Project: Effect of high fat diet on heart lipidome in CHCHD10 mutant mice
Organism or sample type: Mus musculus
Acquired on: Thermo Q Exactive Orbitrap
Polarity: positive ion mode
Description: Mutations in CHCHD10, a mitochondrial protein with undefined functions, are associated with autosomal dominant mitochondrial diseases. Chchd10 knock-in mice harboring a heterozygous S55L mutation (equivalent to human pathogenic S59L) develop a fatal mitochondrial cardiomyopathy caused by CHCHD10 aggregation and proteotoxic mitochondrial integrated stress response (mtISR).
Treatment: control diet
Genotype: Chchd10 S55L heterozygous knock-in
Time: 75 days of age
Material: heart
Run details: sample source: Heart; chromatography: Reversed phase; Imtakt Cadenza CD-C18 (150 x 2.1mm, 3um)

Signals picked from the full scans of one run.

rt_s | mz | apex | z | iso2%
1196 | 692.6406 | 5.6e5 | - | -
1196 | 736.5432 | 3.3e5 | - | -
1197 | 852.6461 | 3.7e6 | 1 | 17
1197 | 852.5859 | 3.1e6 | 1 | 25
1197 | 818.6402 | 2.5e6 | 1 | -
1197 | 689.5101 | 1.5e6 | 1 | -
1197 | 876.6455 | 1.2e6 | 1 | -
1197 | 766.5357 | 1.1e6 | - | -
1197 | 921.5912 | 1.0e6 | - | -
1197 | 816.5543 | 1.0e6 | 1 | -
1197 | 735.5722 | 8.4e5 | - | -
1197 | 783.5731 | 7.1e5 | - | -
1197 | 584.5607 | 4.5e5 | - | -
1197 | 878.5851 | 4.4e5 | - | -
1197 | 706.4883 | 4.2e5 | - | -
1197 | 974.7489 | 3.4e5 | - | -
1197 | 1188.7534 | 3.4e5 | - | -
1197 | 969.7346 | 3.1e5 | - | -
1197 | 632.6330 | 3.0e5 | - | -
1198 | 804.5889 | 2.6e6 | 1 | -
1198 | 775.6047 | 1.3e6 | - | -
1198 | 798.5379 | 4.8e5 | 1 | -
1198 | 685.4356 | 4.6e5 | - | -
1198 | 837.6832 | 4.3e5 | - | -
1198 | 870.6164 | 3.6e5 | - | -
1198 | 861.6171 | 3.3e5 | - | -
1198 | 904.6012 | 3.2e5 | - | -
1198 | 865.5724 | 2.7e5 | - | -
1199 | 895.5733 | 1.1e6 | 1 | -
1199 | 1050.8355 | 4.6e5 | - | -
1199 | 849.5986 | 4.1e5 | - | -
1199 | 858.6700 | 3.4e5 | - | -
1199 | 707.4901 | 3.3e5 | - | -
1199 | 724.5637 | 2.4e5 | - | -
1200 | 844.6432 | 3.7e6 | 1 | -
1200 | 826.6283 | 3.0e6 | - | -
1200 | 816.5255 | 7.2e5 | - | -
1200 | 830.5642 | 7.1e5 | 1 | -
1200 | 832.5827 | 5.7e5 | - | -
1200 | 822.5391 | 5.2e5 | - | -
1200 | 997.6845 | 3.4e5 | - | -
1200 | 600.5326 | 3.4e5 | - | -
1200 | 737.0586 | 2.3e5 | - | -
1201 | 742.5360 | 1.6e6 | 1 | -
1201 | 560.5397 | 1.0e6 | 1 | -
1201 | 578.5505 | 9.9e5 | 1 | -
1201 | 1177.7798 | 7.9e5 | 1 | -
1201 | 792.5889 | 4.6e5 | - | -
1201 | 824.5542 | 3.6e5 | - | -
1201 | 718.5719 | 3.5e5 | - | -
1201 | 928.7391 | 2.9e5 | - | -
1201 | 612.1815 | 2.9e5 | - | -
1202 | 1155.8002 | 2.7e6 | 1 | 38
1202 | 874.6674 | 2.4e6 | 1 | 19
1202 | 731.5743 | 1.4e6 | 1 | -
1202 | 540.5336 | 1.0e6 | 1 | -
1202 | 704.5938 | 7.7e5 | 1 | -
1202 | 710.5695 | 5.8e5 | 1 | -
1202 | 1025.7359 | 5.7e5 | - | -
1202 | 1185.7290 | 4.1e5 | - | -
1202 | 622.5403 | 3.6e5 | - | -
1202 | 730.6097 | 3.4e5 | - | -
1204 | 890.6624 | 1.3e6 | 1 | -
1204 | 579.5333 | 5.6e5 | 1 | -
1204 | 491.4288 | 3.0e5 | - | -
1204 | 608.5253 | 2.8e5 | - | -
1204 | 568.5655 | 2.8e5 | - | -
1204 | 468.3892 | 2.5e5 | - | -
1204 | 758.5084 | 2.4e5 | - | -
1205 | 793.6134 | 1.4e6 | 1 | -
1205 | 830.5205 | 6.0e5 | - | -
1205 | 1181.7785 | 5.2e5 | 1 | -
1205 | 806.5085 | 2.4e5 | - | -
1206 | 599.5031 | 2.1e6 | 1 | -
1206 | 846.6685 | 5.1e5 | - | -
1206 | 700.5687 | 4.5e5 | - | -
1206 | 757.6238 | 3.1e5 | - | -
1207 | 747.6426 | 1.0e6 | - | -
1207 | 1163.7505 | 6.9e5 | 1 | -
1207 | 1134.7881 | 6.4e5 | 1 | 40
1207 | 670.5608 | 6.4e5 | 1 | -
1207 | 933.6528 | 2.9e5 | - | -
1207 | 836.5439 | 2.7e5 | - | -
1208 | 784.5248 | 3.8e6 | 1 | 17
1208 | 337.2732 | 1.9e6 | 1 | -
1208 | 847.6902 | 1.7e6 | 1 | 23
1208 | 932.7020 | 7.7e5 | 1 | -
1208 | 791.5381 | 7.2e5 | - | -
1208 | 1180.7746 | 6.3e5 | - | -
1208 | 701.5750 | 4.0e5 | - | -
1208 | 723.5108 | 3.7e5 | - | -
1208 | 886.6266 | 3.4e5 | - | -
1208 | 526.4313 | 3.2e5 | - | -
1208 | 820.6546 | 2.5e5 | - | -
1209 | 767.5791 | 7.9e5 | - | -
1209 | 954.6846 | 5.9e5 | - | -
1209 | 799.5925 | 5.7e5 | - | -
1209 | 728.6003 | 3.5e5 | - | -
1209 | 424.4142 | 3.0e5 | - | -
1209 | 854.6808 | 2.9e5 | - | -
